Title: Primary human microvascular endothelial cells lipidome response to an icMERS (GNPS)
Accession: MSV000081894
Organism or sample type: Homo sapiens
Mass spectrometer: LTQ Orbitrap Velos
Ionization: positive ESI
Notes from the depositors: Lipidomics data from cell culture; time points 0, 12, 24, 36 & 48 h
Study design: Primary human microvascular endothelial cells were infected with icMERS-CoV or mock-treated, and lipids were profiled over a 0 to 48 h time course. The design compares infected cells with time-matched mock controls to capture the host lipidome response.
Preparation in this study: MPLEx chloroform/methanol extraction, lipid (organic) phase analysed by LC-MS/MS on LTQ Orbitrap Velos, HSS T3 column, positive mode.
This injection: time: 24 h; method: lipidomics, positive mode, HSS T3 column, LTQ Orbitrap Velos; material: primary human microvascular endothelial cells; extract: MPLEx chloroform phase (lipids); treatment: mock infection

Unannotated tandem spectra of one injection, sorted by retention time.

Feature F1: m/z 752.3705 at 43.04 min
735.656:11 734.634:25 732.508:10 709.737:8 708.675:21 694.539:8 693.545:8 691.670:8 689.554:8 611.658:13 567.501:14 497.477:11 496.349:8 392.382:9 390.273:7 364.178:13 298.263:8 184.037:100

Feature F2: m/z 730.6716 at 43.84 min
284.330:6 186.078:7 185.077:18 184.073:100

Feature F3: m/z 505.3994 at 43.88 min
497.266:24 487.574:100 469.551:14 459.515:9 449.425:14 448.475:8 435.705:4 407.311:18 389.475:8 387.351:5 379.332:6 361.287:7 338.767:6 313.389:10 310.291:7 293.315:8 137.125:10 123.156:7

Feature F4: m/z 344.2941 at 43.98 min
330.344:30 327.316:100 325.652:8 309.196:42 308.102:12 301.089:6 299.278:7 296.251:19 292.258:8 286.354:16 284.275:27 270.266:10 268.298:24 258.139:11 225.185:14 173.213:17 133.042:7 109.127:8

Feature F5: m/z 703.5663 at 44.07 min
685.590:19 186.062:12 185.032:29 184.040:100

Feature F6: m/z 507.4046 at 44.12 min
490.359:5 489.443:100 471.435:12 461.531:7 451.431:5 448.388:7 183.175:5

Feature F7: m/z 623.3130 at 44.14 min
606.148:11 567.332:100 511.288:14 267.243:4

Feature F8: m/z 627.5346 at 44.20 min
609.422:19 341.302:100 339.283:6 314.328:59 269.235:6

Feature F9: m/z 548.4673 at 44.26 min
531.416:35 530.507:63 513.465:16 502.589:5 493.282:100 492.341:6 488.454:5 436.447:4 348.292:4

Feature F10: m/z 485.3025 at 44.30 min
468.474:90 467.472:100 466.668:47 457.547:7 454.879:6 450.520:25 449.705:8 439.468:9 429.399:30 428.370:8 425.229:12 411.101:8 409.440:6 380.460:9 363.340:6 359.397:9 340.355:15 149.187:6

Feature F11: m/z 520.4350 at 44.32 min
503.502:33 502.545:100 484.559:8 464.519:6 462.457:5 447.450:13 264.289:6 151.198:7

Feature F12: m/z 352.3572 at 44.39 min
352.353:100 335.375:11 333.753:2 297.098:2 296.311:8 282.289:3 268.276:3 254.297:2 226.210:3 212.244:3 180.185:2 156.107:2 140.169:2 123.154:3 111.136:3 109.133:3 97.032:5 85.111:3

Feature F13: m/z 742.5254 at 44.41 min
734.253:62 725.696:100 724.717:64 712.421:33 686.548:28 684.698:24 683.642:69 683.007:28 605.512:20 601.755:91 565.271:22 535.666:21 460.336:20 325.300:23 311.383:81 283.347:75 255.288:62 227.218:35

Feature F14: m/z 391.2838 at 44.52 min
373.399:11 279.141:83 261.079:11 167.133:23 149.011:100 113.117:29 71.062:13

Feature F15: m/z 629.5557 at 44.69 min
612.641:6 611.581:11 517.390:5 345.271:8 343.321:8 342.287:18 341.327:100 315.358:10 314.289:7 271.265:8

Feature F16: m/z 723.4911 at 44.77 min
664.467:28 540.475:100 184.074:12 146.982:13

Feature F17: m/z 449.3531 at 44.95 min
431.382:33 391.481:8 309.184:29 308.193:24 307.219:9 291.123:100 290.146:100 289.180:44 151.156:5 148.986:6 143.137:18 142.112:80 141.099:97 123.146:5 99.076:36 85.082:44

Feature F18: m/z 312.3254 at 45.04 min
295.188:43 294.219:100 284.337:11 277.344:9 275.779:14 270.176:21 267.263:13 255.257:8 252.180:27 251.245:20 239.271:11 215.032:9 181.150:20 164.196:8 156.167:8 153.193:9 125.103:8 110.040:9

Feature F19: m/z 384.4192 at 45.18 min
367.398:17 366.436:100 356.434:22 268.304:4 216.176:4 212.265:52

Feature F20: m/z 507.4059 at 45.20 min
490.519:4 489.506:100 488.887:7 461.544:9 451.423:8 448.363:6 409.394:5 329.350:11 328.353:6

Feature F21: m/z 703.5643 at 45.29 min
685.665:19 186.057:10 185.064:31 184.106:100

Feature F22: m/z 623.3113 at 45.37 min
615.029:4 606.362:100 605.720:44 604.494:11 587.621:4 567.350:59 565.500:5 563.556:7 511.290:5 321.996:50 267.208:68 249.277:4

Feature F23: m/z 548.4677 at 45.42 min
532.503:5 531.415:33 530.477:100 512.510:10 503.523:5 493.313:66 492.692:9 490.483:9 489.581:5 436.427:4 270.326:5 210.201:8

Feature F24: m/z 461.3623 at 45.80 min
444.392:8 443.462:40 405.361:12 321.208:85 307.189:100 303.177:21 289.204:40 209.095:25 191.149:22 167.060:22 149.087:16 141.136:43 121.006:13

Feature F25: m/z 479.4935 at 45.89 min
462.411:58 461.449:73 443.503:8 434.424:14 433.511:16 423.232:14 421.260:5 419.500:6 405.450:12 141.166:5 140.100:100

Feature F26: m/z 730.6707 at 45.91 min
284.335:100 185.149:4 184.061:23

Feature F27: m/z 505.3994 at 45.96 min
488.350:11 487.464:100 477.176:7 475.530:7 458.671:7 449.394:26 447.282:9 445.543:10 442.314:9 411.480:9 407.455:10 277.272:8 266.253:8 253.102:8 245.154:7 210.104:10 193.233:10 151.188:10

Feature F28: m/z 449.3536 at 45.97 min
431.441:58 413.455:8 407.409:5 391.452:19 309.202:40 308.179:34 307.256:13 291.140:94 290.194:100 289.126:37 151.171:13 149.998:7 149.091:9 143.174:18 142.128:70 141.112:90 123.108:9 99.121:26

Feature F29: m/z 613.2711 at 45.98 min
596.130:100 594.694:6 340.012:22 239.247:41

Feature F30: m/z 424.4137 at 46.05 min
407.478:91 406.416:100 396.460:14 389.461:6 388.371:10 382.458:9 379.468:9 369.220:13 368.253:17 367.360:5 366.253:7 364.449:10 336.396:5 326.284:61 270.273:11 253.242:15 169.099:5 154.109:23

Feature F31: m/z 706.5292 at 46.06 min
186.078:11 185.077:23 184.073:100

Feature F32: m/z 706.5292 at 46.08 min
688.612:4 186.012:10 185.046:24 184.040:100

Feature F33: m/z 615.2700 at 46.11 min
598.151:100 596.852:7 559.505:6 342.066:13 341.195:8 340.052:5 240.233:7 239.226:28

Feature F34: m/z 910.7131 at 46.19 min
650.520:15 628.541:10 341.306:7 311.295:4 284.023:14 283.264:11 283.019:100 265.010:5 255.232:9 227.201:6

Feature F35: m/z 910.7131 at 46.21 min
893.746:6 669.738:5 668.783:5 651.656:68 650.612:100 649.589:21 629.703:5 628.600:12 311.242:5 284.045:6 283.050:35 255.216:6

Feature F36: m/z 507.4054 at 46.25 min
490.468:5 489.442:100 471.474:10 462.498:18 461.510:12 451.182:7 448.449:5 447.430:5

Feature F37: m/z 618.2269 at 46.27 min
601.550:33 600.604:100 599.673:84 583.597:7 582.838:10 581.730:19 573.707:10 572.788:9 561.650:18 560.725:12 559.555:11 558.538:6 529.644:7 506.432:15 341.357:8 311.358:12 308.357:9 173.198:7

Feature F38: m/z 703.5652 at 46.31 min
685.633:18 186.065:12 185.051:24 184.084:100

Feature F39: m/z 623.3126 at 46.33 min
606.403:100 605.714:29 604.771:12 567.266:95 565.465:4 563.500:6 511.223:10 371.105:8 321.995:39 267.214:62

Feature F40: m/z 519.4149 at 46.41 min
501.495:100 483.517:6 473.316:4 463.258:38 407.291:5 193.153:4 151.048:11 123.100:5 109.087:6

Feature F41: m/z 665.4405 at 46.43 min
647.422:52 609.370:9 607.397:10 591.359:44 553.302:31 551.327:20 541.478:100 540.475:38 535.297:27 497.242:16 495.264:19 479.233:7 347.258:8 283.262:4 227.201:5 184.073:5 149.060:4 146.982:19

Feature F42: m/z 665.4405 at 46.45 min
647.529:100 609.450:38 591.432:12 541.545:16

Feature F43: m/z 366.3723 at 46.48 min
349.347:76 331.336:91 177.164:28 163.148:42 149.133:56 142.123:31 139.112:27 135.117:69 128.107:52 125.096:29 123.117:43 121.101:49 114.091:54 111.117:63 109.101:63 100.076:32 97.101:100 95.085:68

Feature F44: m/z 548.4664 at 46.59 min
531.389:50 530.497:100 513.490:6 512.499:14 502.516:12 493.325:85 492.323:7 488.450:6 473.308:13 461.501:4 457.466:18 394.409:6 279.214:4 211.150:5 210.141:7 205.109:9

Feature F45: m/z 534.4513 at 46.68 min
517.505:15 516.510:100 506.832:6 498.522:10 492.666:5 488.501:5 479.300:8 478.393:5 447.419:15 225.096:5 123.134:5

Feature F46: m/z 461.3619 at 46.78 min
443.471:7 321.180:100 307.199:96 303.150:68 289.103:76 209.187:4 191.143:4 167.075:11 155.148:59 148.990:21 141.109:99 99.086:55 83.106:15

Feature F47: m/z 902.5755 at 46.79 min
255.233:5 228.204:22 227.201:100 184.073:7 133.086:5

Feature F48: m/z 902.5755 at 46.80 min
885.615:22 884.707:12 872.852:12 872.015:13 844.557:17 815.545:6 787.697:9 702.615:7 651.340:6 614.670:6 603.532:8 570.546:7 470.360:10 469.313:16 456.299:14 455.348:18 228.165:19 227.136:100

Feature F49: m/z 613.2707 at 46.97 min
596.228:100 340.010:18 239.256:44

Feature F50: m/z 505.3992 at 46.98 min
496.999:18 488.527:8 487.496:100 459.526:11 449.384:9 447.531:7 378.360:5 375.363:4 363.450:7 345.385:6 305.342:7 167.202:4

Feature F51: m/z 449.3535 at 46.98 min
431.400:58 430.432:5 309.198:32 308.224:24 307.241:9 291.147:100 290.178:99 289.062:43 151.132:5 150.074:6 149.052:9 142.131:78 141.122:86 109.096:4 99.097:29 86.119:14 85.109:38

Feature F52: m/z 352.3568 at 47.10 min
336.411:10 335.409:46 321.358:11 317.366:12 296.371:15 284.299:68 282.271:54 268.267:35 240.288:36 184.237:46 179.193:11 170.161:14 153.184:24 142.131:11 111.116:79 109.148:10 97.116:100 83.093:41

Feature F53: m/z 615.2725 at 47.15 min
598.165:100 596.996:6 596.068:6 342.084:12 341.325:12 340.107:4 240.166:8 239.251:20

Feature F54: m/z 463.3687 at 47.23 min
446.221:14 445.447:100 407.383:17 351.200:64 333.137:16 323.250:22 322.274:20 309.228:26 308.246:23 305.221:40 304.185:24 295.221:25 291.245:36 290.210:30 156.170:19 155.164:22 141.158:37 99.129:28

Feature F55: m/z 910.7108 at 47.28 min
650.519:14 628.537:11 342.308:4 311.294:25 284.022:16 283.263:43 283.019:100 255.232:29 227.201:10 133.086:12

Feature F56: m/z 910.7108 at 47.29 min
893.552:12 880.509:11 875.704:5 651.574:55 650.578:100 649.572:23 629.658:7 628.692:7 283.970:6 283.068:44 255.245:7

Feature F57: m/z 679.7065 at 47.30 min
423.322:7 340.357:97 186.078:6 185.077:20 184.073:100 140.143:4

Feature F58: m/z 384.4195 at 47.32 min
367.338:18 366.401:100 354.421:19 338.417:5 328.365:23 323.320:5 268.284:11 216.263:7 184.217:4

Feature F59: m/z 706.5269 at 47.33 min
186.078:12 185.077:26 184.074:100

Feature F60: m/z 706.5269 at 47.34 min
186.042:12 185.056:30 184.038:100

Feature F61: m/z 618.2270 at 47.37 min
601.567:25 600.590:100 599.706:90 583.421:7 582.670:12 581.419:12 562.398:12 561.495:14 560.707:17 559.517:8 555.705:6 506.504:6 477.449:7 451.443:5 444.447:6 343.347:7 279.293:6 247.225:5

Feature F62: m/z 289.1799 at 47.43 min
272.275:21 261.252:11 247.281:11 243.233:37 233.259:16 231.212:38 227.271:40 215.101:13 191.205:28 153.162:11 151.081:12 150.135:12 145.159:16 135.051:24 132.981:19 107.091:18 106.085:100 89.101:14

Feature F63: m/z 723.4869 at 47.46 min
664.468:37 540.476:100 309.278:6 186.078:6 185.077:14 184.074:51 146.982:9

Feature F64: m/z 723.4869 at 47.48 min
706.729:7 705.853:9 665.472:5 664.522:100 540.569:6 538.529:5 184.161:6

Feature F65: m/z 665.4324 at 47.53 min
647.501:100 609.398:36 591.444:12

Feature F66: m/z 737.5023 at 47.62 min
283.264:6 256.235:43 255.232:92 228.204:34 227.201:100 199.169:6 184.074:22

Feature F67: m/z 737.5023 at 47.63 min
719.493:11 596.414:9 552.539:15 283.283:10 256.233:27 255.229:100 228.158:18 227.160:87 184.035:7

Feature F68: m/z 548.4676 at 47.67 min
531.411:52 530.461:100 520.572:5 512.521:8 502.442:9 495.334:4 493.124:55 490.536:6 488.526:5 473.411:11 457.371:21 415.364:6 377.383:10 300.300:11 227.218:12 225.214:4 211.189:8 205.163:12

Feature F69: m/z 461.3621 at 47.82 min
321.223:27 307.203:38 303.166:67 289.114:100 155.144:55 149.019:9 141.147:76 113.083:6 99.131:45

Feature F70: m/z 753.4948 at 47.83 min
694.445:7 570.459:48 569.456:20 548.477:34 547.473:13 340.320:5 309.279:14 185.077:12 184.074:85 146.982:100 95.086:6

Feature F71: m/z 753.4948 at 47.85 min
735.684:10 734.562:5 695.547:6 694.499:100 693.490:89 570.500:23 569.538:14 184.069:6

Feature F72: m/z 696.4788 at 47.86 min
648.427:32 640.389:18 592.365:54 584.322:64 567.323:26 536.302:55 535.296:13 528.259:100 527.257:35 511.263:20 510.249:18 481.249:13 480.238:18 419.230:14 283.263:13 186.078:15 185.077:15 184.074:25

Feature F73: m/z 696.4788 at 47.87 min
679.476:100 648.519:29 640.491:16

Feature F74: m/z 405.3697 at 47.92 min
387.392:21 294.360:5 293.262:100
